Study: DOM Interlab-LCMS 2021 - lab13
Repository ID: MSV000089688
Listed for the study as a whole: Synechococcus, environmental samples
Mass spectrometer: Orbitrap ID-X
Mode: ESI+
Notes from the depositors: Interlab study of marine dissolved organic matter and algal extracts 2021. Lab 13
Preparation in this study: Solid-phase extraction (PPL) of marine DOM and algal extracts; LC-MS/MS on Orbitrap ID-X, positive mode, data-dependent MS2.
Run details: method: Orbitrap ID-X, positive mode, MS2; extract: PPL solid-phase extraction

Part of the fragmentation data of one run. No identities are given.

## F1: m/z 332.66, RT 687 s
strong (>30%): 91.14 332.66
medium (5-30%): 187.33 205.36 237.42 240.51
weak (<5%): 81.15 95.18 109.21 121.22 139.21 206.37 238.42 241.51 251.41 283.47

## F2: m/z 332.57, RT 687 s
strong (>30%): 91.14 332.66
medium (5-30%): 81.15 187.33 205.36 237.42 240.51
weak (<5%): 95.18 109.21 121.22 139.21 189.35 207.38 233.38 238.42 251.41 283.47

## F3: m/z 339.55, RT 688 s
strong (>30%): 275.44 279.47 307.49
medium (5-30%): 69.14 81.15 90.14 95.14 95.18 107.19 109.21 123.20 146.85 233.38 247.41 265.44 289.47 321.56

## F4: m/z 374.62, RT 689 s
strong (>30%): 265.44 275.44 307.49
medium (5-30%): 95.18 123.20 233.38 247.41 251.41 266.45 276.44 293.47 308.50 325.52 339.55 343.53 343.55

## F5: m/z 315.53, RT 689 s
strong (>30%): 81.15 95.18 187.33 205.36 237.42
medium (5-30%): 67.12 107.19 109.21 121.22 131.22 139.21 145.25 163.31 189.35 251.41 267.46

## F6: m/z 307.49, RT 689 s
strong (>30%): 247.41 275.44 307.49
medium (5-30%): 81.15 95.18 107.19 121.18 121.22 145.24 146.84 147.23 171.29 229.39 231.37 233.38 279.47 289.47

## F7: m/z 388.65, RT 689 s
strong (>30%): 261.44 289.47 307.49 321.52
medium (5-30%): 173.54 217.36 275.47 279.47 290.47 293.50 303.50 308.50 322.53 339.55 347.53 353.58 388.75

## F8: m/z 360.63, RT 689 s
strong (>30%): 81.15 109.21 247.45 275.47 279.51 293.50 325.56
medium (5-30%): 95.18 121.22 123.24 147.26 229.42 265.48 283.45 301.48 324.68 343.59 360.70

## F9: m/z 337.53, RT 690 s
strong (>30%): 337.53
medium (5-30%): 95.14 95.18 113.17 173.54 287.45 305.48
weak (<5%): 85.15 109.21 121.22 123.17 133.23 189.31 193.31 222.19 259.43 319.54 337.57

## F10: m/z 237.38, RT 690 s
strong (>30%): 67.12 81.15 83.13 93.16 95.18 109.21 111.15 187.33 237.38
medium (5-30%): 55.07 107.19 121.22 127.10 131.22 155.12 163.31 173.15 181.34 191.18 196.19 205.36 237.42

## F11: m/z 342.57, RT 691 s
strong (>30%): 149.24 229.39 247.41 275.44 279.47 293.47 325.52
medium (5-30%): 107.19 191.30 201.36 257.41 276.44 280.48 293.50 311.49 326.53

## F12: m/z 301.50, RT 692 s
strong (>30%): 111.15 181.34 237.38 255.41
medium (5-30%): 67.12 81.15 95.18 107.19 109.21 121.22 163.31 173.30 191.33 209.36 219.36 301.48

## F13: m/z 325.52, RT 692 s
strong (>30%): 149.24 229.39 247.41 275.44 279.47 293.47
medium (5-30%): 81.15 95.18 121.22 137.23 191.30 201.36 215.36 257.41 275.47 284.58

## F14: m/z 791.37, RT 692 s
strong (>30%): 117.21 175.31 233.41 791.37
medium (5-30%): 99.18 111.80 115.19 123.63 137.10 142.56 152.61 158.27 173.54 173.55 176.31 273.32 291.50 314.65 349.60 407.70 553.49 775.33

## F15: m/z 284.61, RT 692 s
strong (>30%): 235.40 284.61
medium (5-30%): 57.13 60.14 81.15 93.16 95.18 133.23 173.54 189.35 199.35 207.38 217.37 253.43 271.46 284.58

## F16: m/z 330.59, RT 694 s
strong (>30%): 81.15 95.18 109.21 121.22 135.25 173.54 217.41 235.44 263.46 281.49
medium (5-30%): 107.19 123.24 139.25 173.29 299.46 313.55

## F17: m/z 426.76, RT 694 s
strong (>30%): 71.16 85.19 89.15 133.22 173.55 409.72
medium (5-30%): 95.18 101.16 109.21 137.23 177.29 215.41 283.46 299.46 349.55 359.58 377.57 409.67 410.73

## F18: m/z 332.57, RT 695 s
strong (>30%): 165.22 188.34 206.37 238.42 284.48
medium (5-30%): 81.15 95.18 115.15 121.22 125.22 187.33 190.36 203.33 205.36 237.42 240.44 252.42

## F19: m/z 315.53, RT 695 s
strong (>30%): 81.15 95.18 187.33 205.36 237.42 239.44 267.46
medium (5-30%): 67.12 107.19 109.21 121.22 145.24 189.35 233.38 251.41 315.51

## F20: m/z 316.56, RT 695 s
strong (>30%): 239.44 267.46
medium (5-30%): 81.15 95.18 109.21 203.38 268.46 316.63
weak (<5%): 121.22 173.55 249.43

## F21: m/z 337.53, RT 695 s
strong (>30%): 89.15 337.53
medium (5-30%): 71.16 81.15 95.18 121.22 163.27 173.54 173.55 191.30 195.32 287.49 305.48 305.51 321.58 337.57
weak (<5%): 83.91 127.87

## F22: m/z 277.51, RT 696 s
strong (>30%): 57.13 71.16 89.15 151.25 199.35 245.40
medium (5-30%): 69.14 85.19 130.21 133.22 157.26 171.29 173.54 217.37 277.45 277.49

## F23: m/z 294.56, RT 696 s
strong (>30%): 57.13 71.16 89.15 109.21 133.22 149.28 151.25 235.40 277.51
medium (5-30%): 69.14 85.19 107.19 121.22 253.43 263.42 277.49

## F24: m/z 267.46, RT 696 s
strong (>30%): 235.40 267.46
medium (5-30%): 67.12 81.15 93.16 95.18 107.19 109.21 119.20 133.23 137.23 147.26 189.35 193.31 207.38 239.44
weak (<5%): 146.85

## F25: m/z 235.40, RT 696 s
strong (>30%): 133.23 189.35 235.40
medium (5-30%): 81.15 91.14 93.16 95.18 105.17 109.21 119.20 123.20 137.23 147.26 151.26 207.38 217.37
weak (<5%): 55.07 56.07 113.99

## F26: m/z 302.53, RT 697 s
strong (>30%): 235.40 253.43
medium (5-30%): 109.21 133.23 189.35 207.38 217.37 236.41 267.46 271.46 285.49 302.58
weak (<5%): 95.18 119.20 137.23 199.35

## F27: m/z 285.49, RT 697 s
strong (>30%): 235.40
medium (5-30%): 95.18 119.20 123.20 133.23 147.26 151.26 189.35 199.35 207.38 217.37 253.43 267.46 271.46
weak (<5%): 109.21 137.23

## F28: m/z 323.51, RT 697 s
strong (>30%): 323.51
medium (5-30%): 95.18 107.19 109.21 149.24 173.54 277.45 283.47 323.54
weak (<5%): 71.16 119.20 123.24 135.21 221.34 291.48 305.51

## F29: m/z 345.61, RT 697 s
strong (>30%): 95.18 345.55 345.68
medium (5-30%): 69.14 81.15 85.19 109.21 113.21 121.22 133.23 146.85 147.26 237.42 251.45 277.49 279.47 297.50 309.55

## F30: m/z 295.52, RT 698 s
strong (>30%): 109.21 149.28 235.40 263.42 277.49 295.52
medium (5-30%): 69.14 95.18 107.19 121.22 123.24 137.23 173.54 189.35 207.34 236.41

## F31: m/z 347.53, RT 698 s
strong (>30%): 83.17 111.19 189.30 307.49
medium (5-30%): 69.14 125.22 129.22 139.21 143.25 146.85 157.24 157.28 171.27 199.37 207.34 213.36 239.40

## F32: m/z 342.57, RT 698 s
strong (>30%): 81.15 95.18 123.24 167.24 173.54 173.55 235.40 277.45 277.49 285.47 295.46 295.48 309.55 313.45 313.49 327.52

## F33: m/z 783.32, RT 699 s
strong (>30%): 621.10 622.11 783.32
medium (5-30%): 173.54 290.50 308.53 313.58 364.61 382.64
weak (<5%): 153.08 309.53 645.77

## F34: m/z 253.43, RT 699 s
strong (>30%): 95.18 179.32 198.28 235.40
medium (5-30%): 57.13 109.21 119.20 123.20 126.14 133.23 173.54 189.35 193.35 199.35 207.38 221.37 253.43
weak (<5%): 112.94

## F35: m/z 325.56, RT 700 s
strong (>30%): 209.32 237.35
medium (5-30%): 111.15 153.21 191.30 210.33 238.35 269.41 293.47 325.52
weak (<5%): 181.23 284.48

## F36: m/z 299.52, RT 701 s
strong (>30%): 239.44 249.43 267.46
medium (5-30%): 57.09 81.15 93.16 95.14 95.18 107.19 109.21 121.22 147.26 203.38 231.40 281.49 283.47

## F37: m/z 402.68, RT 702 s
strong (>30%): 275.47 303.50 321.52 353.58
medium (5-30%): 95.18 109.21 121.22 135.25 179.28 193.31 257.44 276.48 289.50 322.53 335.55 354.59
weak (<5%): 115.15 402.74

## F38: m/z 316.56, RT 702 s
strong (>30%): 267.46
medium (5-30%): 81.15 95.18 107.19 109.21 121.22 133.23 181.34 182.34 203.38 239.44 249.43 252.42 268.46 270.45 316.63

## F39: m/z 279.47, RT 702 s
strong (>30%): 219.27 279.37
medium (5-30%): 81.15 95.18 149.17 179.28 201.25 247.41 279.47 279.51
weak (<5%): 69.14 107.19 109.21 121.22 133.23 135.25 145.25 146.85 163.27 219.39 220.28

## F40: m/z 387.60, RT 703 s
strong (>30%): 133.23 215.34 279.47 289.47 307.49 321.52 357.58 387.56 387.60
medium (5-30%): 95.18 121.22 125.22 151.26 229.37 326.66 339.55 371.61

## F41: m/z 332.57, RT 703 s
strong (>30%): 269.44
medium (5-30%): 181.34 187.33 223.39 251.41 270.45 283.47
weak (<5%): 113.17 121.22 163.31 205.36 233.38 255.45

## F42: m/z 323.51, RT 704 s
strong (>30%): 263.42 291.45
medium (5-30%): 95.18 109.21 207.31 209.36 249.40 264.43 283.47 291.48 292.45 323.51
weak (<5%): 123.24 165.25 165.33 273.46

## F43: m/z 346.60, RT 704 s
strong (>30%): 81.15 95.18 109.21 173.29 251.45 297.50
medium (5-30%): 69.14 83.17 111.19 113.21 123.24 125.22 129.22 143.21 187.32 201.35

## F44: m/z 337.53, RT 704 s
strong (>30%): 305.51 337.53
medium (5-30%): 69.14 81.15 95.18 109.21 112.96 113.17 121.22 141.96 146.84 146.85 169.12 172.94 173.54 203.34 277.45 287.45 287.49 305.48 319.54 337.57

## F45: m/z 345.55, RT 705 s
strong (>30%): 95.18 109.21 297.50 345.55
medium (5-30%): 67.12 69.14 81.15 113.21 123.20 135.25 141.23 173.54 251.45 271.44 285.47 345.58 345.68

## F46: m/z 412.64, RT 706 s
strong (>30%): 115.19 149.21 163.24 229.37
medium (5-30%): 81.15 95.18 105.14 109.21 125.22 133.23 150.21 173.54 215.34 230.37 349.48 363.58 381.58

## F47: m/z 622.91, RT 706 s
strong (>30%): 524.83 622.91
medium (5-30%): 173.55 432.70 506.80 525.84 604.88 605.88
weak (<5%): 76.72 93.16 95.18 98.87 109.21 121.22 125.18 145.24 191.30 193.28 229.26 245.40 294.45 450.72 473.53 488.78 507.81 524.79 586.85 587.90

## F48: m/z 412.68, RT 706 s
strong (>30%): 105.14 115.19 149.21 163.24 215.34 229.37
medium (5-30%): 95.18 109.21 111.19 121.22 143.21 164.24 173.54 363.58 372.52 377.61 412.62 412.66

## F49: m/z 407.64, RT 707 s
strong (>30%): 229.37 407.64
medium (5-30%): 73.14 81.15 89.15 95.18 107.19 173.30 173.54 195.32 210.39 243.40 299.46 315.51 359.54 389.65 391.60 407.68 407.81

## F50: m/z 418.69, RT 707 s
strong (>30%): 111.15 129.18 167.27 171.31 201.31 213.32 227.35 401.62
medium (5-30%): 95.18 101.16 147.21 149.17 183.28 319.54 329.49 337.54 369.59 418.68

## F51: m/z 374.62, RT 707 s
strong (>30%): 95.18 275.44 307.49 325.52 343.55
medium (5-30%): 81.15 109.21 173.54 247.41 257.41 279.47 279.51 293.46 308.50 339.59 343.53
